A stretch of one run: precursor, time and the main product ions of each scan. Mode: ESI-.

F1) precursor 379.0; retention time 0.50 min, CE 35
strong (>30%): 318.4 338.4 358.4
medium (5-30%): 120.4 166.4 187.9 230.5 234.4 258.2 272.6 278.5 298.4 301.7 302.7 306.5 308.8 310.5 314.4 316.5 330.3 332.6 340.2 350.5 360.4
weak (<5%): 118.4 171.1 274.1 276.3

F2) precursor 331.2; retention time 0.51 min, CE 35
strong (>30%): 216.3 234.4 310.3
medium (5-30%): 178.2 182.4 198.4 200.4 202.5 204.5 206.3 212.3 222.3 226.3 235.0 240.6 242.6 244.0 250.1 252.1 262.0 266.4 270.1 270.5 272.3 290.6 311.8 312.4 331.2

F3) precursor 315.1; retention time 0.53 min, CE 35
strong (>30%): 190.4 204.2 210.2 294.3
medium (5-30%): 116.2 160.4 162.5 164.2 170.1 176.3 186.1 186.5 202.1 206.5 211.0 212.4 230.3 234.5 246.5 250.5 254.4 266.1 268.2 274.3 286.2 296.0
weak (<5%): 108.2 112.3

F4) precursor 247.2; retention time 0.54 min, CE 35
strong (>30%): 200.5 226.4
medium (5-30%): 110.6 132.2 142.4 156.2 162.5 174.6 176.3 178.5 179.2 180.3 198.4 206.2 228.5
weak (<5%): 166.4 199.4

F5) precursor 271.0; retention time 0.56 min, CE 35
strong (>30%): 118.3 146.3 162.5 166.3 182.4 186.2 188.4 190.5 204.4 210.1 225.9 226.3 230.3 242.4 250.4 252.3 271.2
medium (5-30%): 126.3 142.4 159.2 208.3 208.8 231.0 253.1
weak (<5%): 222.1

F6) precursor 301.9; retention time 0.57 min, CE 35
strong (>30%): 128.4 157.2 199.4 213.2 221.7 241.5 255.4 257.6 261.3 281.3
medium (5-30%): 146.4 147.4 195.4 197.9 216.4 221.2 237.4 256.1 264.7 273.7

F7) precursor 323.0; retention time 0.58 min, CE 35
strong (>30%): 192.3 198.5 218.5 220.3 254.3 258.5 282.4 302.4
medium (5-30%): 148.2 150.2 170.6 174.6 208.5 214.2 236.4 256.6 262.5 264.3 278.1 304.6
weak (<5%): 170.1 239.0 304.1

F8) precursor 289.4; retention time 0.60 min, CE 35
strong (>30%): 184.7 233.4 243.8 244.5 248.4 289.5
medium (5-30%): 114.3 153.4 157.7 215.5 228.5 232.7 235.5 242.2 268.1

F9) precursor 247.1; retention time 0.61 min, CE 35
strong (>30%): 200.4 206.4 226.4
medium (5-30%): 118.2 132.4 138.3 142.3 146.1 158.4 162.2 166.4 176.4 178.3 180.0 186.3 198.5 199.4 217.8 227.9
weak (<5%): 201.3 207.2 227.2

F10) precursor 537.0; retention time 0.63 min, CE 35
strong (>30%): 308.3 320.6 322.6 332.6 344.4 352.4 368.4 372.4 392.4 412.4 456.5 476.6 496.4 516.5
medium (5-30%): 298.3 312.5 316.4 326.4 334.6 338.5 340.7 386.1 394.4 396.5 428.4 432.2 436.4 518.8

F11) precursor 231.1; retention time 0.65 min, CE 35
strong (>30%): 126.1 130.4 132.2 184.2 190.4 210.3
medium (5-30%): 116.2 124.0 131.7 139.9 144.9 146.9 152.4 154.3 156.4 162.3 170.3 180.2 182.3 184.6 185.1 186.3 212.4 212.9

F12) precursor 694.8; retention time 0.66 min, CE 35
strong (>30%): 306.6 350.5 352.7 402.4 418.5 440.4 442.4 474.4 486.6 490.5 510.5 550.5 568.2 574.6 598.1 654.6 674.7 676.6 694.8
medium (5-30%): 390.3 424.6 430.4 432.4 470.4 512.5 514.5 590.6 634.6

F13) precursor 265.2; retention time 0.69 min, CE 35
strong (>30%): 109.6 200.5 204.3 244.4
medium (5-30%): 116.3 133.0 140.3 148.2 160.8 162.4 176.2 178.2 180.4 184.2 198.2 216.5 224.4 236.7 246.3 246.9 265.4
weak (<5%): 141.2 208.2 216.1 220.8 228.2

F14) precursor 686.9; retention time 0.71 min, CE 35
strong (>30%): 418.4 444.3 462.3 502.5 522.4 666.6 668.6 686.6
medium (5-30%): 308.5 328.6 330.4 332.3 340.6 368.4 378.5 398.4 416.5 422.3 424.4 432.6 436.4 442.5 454.6 472.4 476.4 483.1 542.5 566.5

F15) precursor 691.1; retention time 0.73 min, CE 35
strong (>30%): 304.2 310.5 316.2 318.6 334.6 342.6 354.4 364.5 382.6 424.4 442.4 460.4 462.5 466.6 504.5 506.6 526.6 544.6 567.1 570.5 630.3 670.7
medium (5-30%): 398.5 446.4 488.6 564.6 584.7 672.5

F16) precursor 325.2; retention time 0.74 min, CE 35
strong (>30%): 304.4
medium (5-30%): 150.3 168.5 180.3 192.3 200.2 208.4 216.5 218.6 220.2 240.6 258.4 260.4 264.2 275.9 279.9 284.3 306.4
weak (<5%): 244.6 309.3

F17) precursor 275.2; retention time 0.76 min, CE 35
strong (>30%): 158.4 162.1 170.4 171.0 190.3 206.4 214.4 228.3 230.3 232.3 234.3 254.4
medium (5-30%): 132.3 142.0 146.2 160.3 166.2 186.4 194.5 210.4 216.3 226.5 229.2 237.2 246.3 255.6 256.4 275.3

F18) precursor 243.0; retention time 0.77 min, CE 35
strong (>30%): 130.3 194.3 198.5 222.4
medium (5-30%): 128.4 150.2 152.4 154.9 166.4 174.3 178.2 180.4 182.2 202.2 223.2 224.7
weak (<5%): 224.2

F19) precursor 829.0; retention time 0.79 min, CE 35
strong (>30%): 312.4 332.2 380.4 394.4 406.3 438.4 474.3 482.6 492.1 558.6 564.5 567.2 572.7 576.7 582.6 584.6 624.6 706.8 768.7 771.0 808.9 828.6
medium (5-30%): 308.5 338.4 404.5 408.5 628.7 704.7

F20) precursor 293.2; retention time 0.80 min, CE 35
strong (>30%): 274.2
medium (5-30%): 136.5 192.5 232.5 248.5 252.5 272.5
weak (<5%): 130.3 172.3 174.4 176.8 180.8 188.3 208.5 228.8 249.0

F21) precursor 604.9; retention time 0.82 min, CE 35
strong (>30%): 440.4 604.6
medium (5-30%): 304.4 308.4 316.4 320.3 328.4 348.4 352.3 354.4 356.4 360.6 370.4 380.4 394.5 396.4 398.5 400.4 418.4 420.5 460.5 484.5 500.5 524.6 544.6 564.6 584.5 586.5

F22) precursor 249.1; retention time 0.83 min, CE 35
strong (>30%): 160.3 182.5 208.2 228.1 249.4
medium (5-30%): 144.2 148.6 164.3 181.1 188.4 190.2 220.6

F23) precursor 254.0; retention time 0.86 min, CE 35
strong (>30%): 155.3
medium (5-30%): 109.3 136.4 149.3 156.6 166.3 169.1 176.4 182.2 187.7 193.3 207.2 233.6 235.7
weak (<5%): 185.7 197.5 205.3 209.5 213.2

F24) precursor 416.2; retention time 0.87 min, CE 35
strong (>30%): 241.6 242.3 301.5 307.3 309.6 327.7 335.5 352.4 356.2 395.4 397.5
medium (5-30%): 112.2 118.3 131.4 155.5 178.2 198.3 273.1 295.2 311.2 315.7 317.3 318.7 333.5 355.2 375.4 376.5 398.1

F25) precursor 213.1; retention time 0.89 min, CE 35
strong (>30%): 192.4 197.3 213.2
medium (5-30%): 100.1 112.4 118.0 124.4 128.1 144.3 148.3 150.4 152.4 156.4 164.2 168.5 172.2 172.5
weak (<5%): 110.1 140.3 142.3 165.2 198.3

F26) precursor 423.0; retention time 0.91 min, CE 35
strong (>30%): 278.4 298.3 318.4 342.4 362.5 382.4 402.4
medium (5-30%): 171.4 172.3 208.5 213.5 218.4 234.5 300.2 302.3 310.5 312.4 314.3 316.4 319.7 322.4 334.3 336.5 338.3 354.4 358.4 376.6 404.3

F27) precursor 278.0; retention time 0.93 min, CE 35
strong (>30%): 109.4 180.2 205.6 213.4 214.9 257.5
medium (5-30%): 122.4 132.4 173.6 193.3 198.1 211.1 217.3 259.4
weak (<5%): 170.6

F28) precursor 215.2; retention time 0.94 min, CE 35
strong (>30%): 156.3 215.6
medium (5-30%): 155.3 194.3 196.3
weak (<5%): 174.9

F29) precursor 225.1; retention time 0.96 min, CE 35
strong (>30%): 180.4 204.3
medium (5-30%): 110.4 112.3 136.3 155.6 156.3 160.3 164.3 178.6 184.3 196.4
weak (<5%): 116.2 120.0 130.2 148.0 154.4 177.0 197.2 206.4

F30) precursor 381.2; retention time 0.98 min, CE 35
strong (>30%): 171.5 300.3 320.5 340.4 360.5
medium (5-30%): 168.5 212.4 216.7 228.2 230.4 232.3 236.4 239.0 256.4 258.3 260.3 266.5 274.2 276.3 296.5 298.3 312.4 314.7 316.4 332.7 334.6 336.3 342.4

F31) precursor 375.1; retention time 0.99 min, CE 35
strong (>30%): 314.5 334.4 354.4 356.4
medium (5-30%): 180.3 192.6 193.7 194.2 206.3 218.1 220.8 222.6 224.3 226.2 228.5 242.2 250.3 270.4 276.5 290.4 294.3 302.6 306.5 310.3 328.4 330.5
weak (<5%): 170.2 246.3

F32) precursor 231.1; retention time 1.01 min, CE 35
strong (>30%): 124.4 126.2 132.3 142.5 146.2 156.7 166.5 182.0 182.4 190.2 210.4 212.4
medium (5-30%): 114.3 116.2 130.4 154.4 156.0 173.1 184.2 186.4 202.8 231.1

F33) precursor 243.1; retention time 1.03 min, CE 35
strong (>30%): 128.3 130.3 178.7 180.5 182.4 194.6 202.2 222.5
medium (5-30%): 116.2 130.8 172.3 174.3 181.6 198.6 203.4 214.5

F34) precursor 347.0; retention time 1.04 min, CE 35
strong (>30%): 178.3 260.6 266.4 306.4 326.5
medium (5-30%): 154.2 170.4 194.5 195.4 198.3 202.7 216.2 221.8 222.3 232.8 240.4 242.5 248.3 262.3 274.1 282.4 292.0 298.2 300.5 307.3 318.4 328.3
weak (<5%): 202.1

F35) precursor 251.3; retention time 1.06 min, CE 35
strong (>30%): 118.4 166.3 178.3 182.4 206.3 210.5 214.4 230.3
medium (5-30%): 126.3 135.2 142.2 146.4 156.1 167.2 178.9 186.1 204.3 215.0 222.5 223.2 223.7 230.9 232.0 232.4 251.4
weak (<5%): 190.1

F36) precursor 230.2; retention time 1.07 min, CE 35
strong (>30%): 132.2 167.5 183.9 230.3
medium (5-30%): 111.4 114.2 181.2 185.4
weak (<5%): 155.2

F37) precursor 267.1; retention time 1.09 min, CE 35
strong (>30%): 130.1 144.5 162.4 178.4 182.5 206.4 222.5 226.3 246.4
medium (5-30%): 118.5 140.1 142.4 164.6 179.2 184.4 202.7 208.4 216.2 238.5
weak (<5%): 248.8

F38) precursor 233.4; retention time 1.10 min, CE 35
strong (>30%): 214.2 233.4
medium (5-30%): 139.2 168.3 172.4 186.4 187.5 215.3
weak (<5%): 144.0 188.3 196.1 197.2 204.6 212.2

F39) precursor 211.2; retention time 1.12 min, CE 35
strong (>30%): 142.5 146.3 166.4 170.3 172.3 182.2 190.3
medium (5-30%): 116.3 136.3 139.2 148.6 150.2 154.3 155.3 155.7 156.4 162.3 168.2 173.2
weak (<5%): 147.1 166.9

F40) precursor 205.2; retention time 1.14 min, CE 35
strong (>30%): 116.3 120.3 140.2 158.5 164.3 176.3 184.2 185.0
medium (5-30%): 144.2 154.5 156.2 165.3 205.5
weak (<5%): 120.8 145.0

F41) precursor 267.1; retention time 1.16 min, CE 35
strong (>30%): 206.4 222.7 226.3 246.4
medium (5-30%): 114.3 118.2 139.2 142.4 146.3 160.0 178.2 182.5 184.7 198.4 218.5 220.3 248.4
weak (<5%): 156.5 164.1 174.9 267.3

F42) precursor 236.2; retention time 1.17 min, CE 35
strong (>30%): 199.8 217.3
medium (5-30%): 119.2 131.1 134.3 136.3 145.6 155.7 171.4 172.3 175.2 189.1 191.3 192.2 200.5 215.5 236.1
weak (<5%): 145.0 195.5

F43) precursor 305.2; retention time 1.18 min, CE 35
strong (>30%): 154.4 202.4 220.3 244.3 264.3 284.5
medium (5-30%): 132.8 148.9 152.4 174.5 180.3 182.3 192.5 198.5 200.2 206.4 216.4 217.1 218.2 224.4 240.3 244.8 286.3
weak (<5%): 214.1 222.2 227.1 256.2 258.3

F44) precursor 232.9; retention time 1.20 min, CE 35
strong (>30%): 214.3
medium (5-30%): 132.0 185.9 186.6 212.4
weak (<5%): 134.2 166.5 172.4 188.3 192.1 192.5

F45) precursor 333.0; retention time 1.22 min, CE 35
strong (>30%): 218.3 228.4 272.3 312.3
medium (5-30%): 180.4 182.4 183.2 186.2 188.3 190.7 206.2 208.3 216.3 224.1 230.5 236.3 240.9 244.2 248.3 252.5 264.5 268.1 284.5 292.4 314.6
weak (<5%): 295.9 304.1 304.7

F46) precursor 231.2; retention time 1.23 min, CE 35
strong (>30%): 116.4 140.2 182.3 184.4 190.2 210.4
medium (5-30%): 100.2 128.1 132.1 141.5 146.4 150.4 156.2 157.5 166.4 170.3 185.0 185.6 186.2 186.7 202.9
weak (<5%): 168.2

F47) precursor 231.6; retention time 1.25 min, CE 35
strong (>30%): 185.5
medium (5-30%): 101.1 129.3 186.3
weak (<5%): 114.9 141.4 143.4 155.6 187.5 231.6

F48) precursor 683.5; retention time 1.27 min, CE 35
strong (>30%): 301.2 313.1 367.3 554.8 683.6
medium (5-30%): 300.4 305.7 324.7 326.3 342.3 350.5 378.5 379.4 380.4 382.5 390.3 405.5 408.1 419.5 457.5 471.6 479.5 484.1 499.6 536.4 553.5 583.3 647.6

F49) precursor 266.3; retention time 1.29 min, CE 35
strong (>30%): 266.2
medium (5-30%): 109.5 130.2 154.5 178.3 179.2 180.3 181.4 182.3 195.3 202.4 221.6 237.4 238.4 245.4 246.2
weak (<5%): 171.3 194.2 205.5 220.2

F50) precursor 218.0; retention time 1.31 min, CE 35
strong (>30%): 171.4
medium (5-30%): 155.4

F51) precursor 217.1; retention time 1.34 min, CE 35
strong (>30%): 132.3 152.3 156.3 176.5 196.3
medium (5-30%): 110.2 112.2 128.3 146.2 148.4 148.9 168.3 170.2 172.4 188.5 217.5
weak (<5%): 154.9 158.2

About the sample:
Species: Mus musculus
Instrument: ABI Sciex 5500 QTrap
Preparation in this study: Lens homogenized in PBS, chloroform/methanol extraction with NaCl phase separation, dried organic phase reconstituted in chloroform/methanol; reversed-phase C18 LC, negative mode on ABI Sciex 5500 QTrap (EMS with IDA, precursor scans).
Method: EMS with IDA, negative mode, C18
Material: embryonic eye lens
Time: embryonic day 18.5
Genotype: Gpx4 knockout
Sample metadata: sample source: Eye lens tissue
Study: Deficiency in glutathione peroxidase 4 (GPX4) results in abnormal lens development and newborn cataract
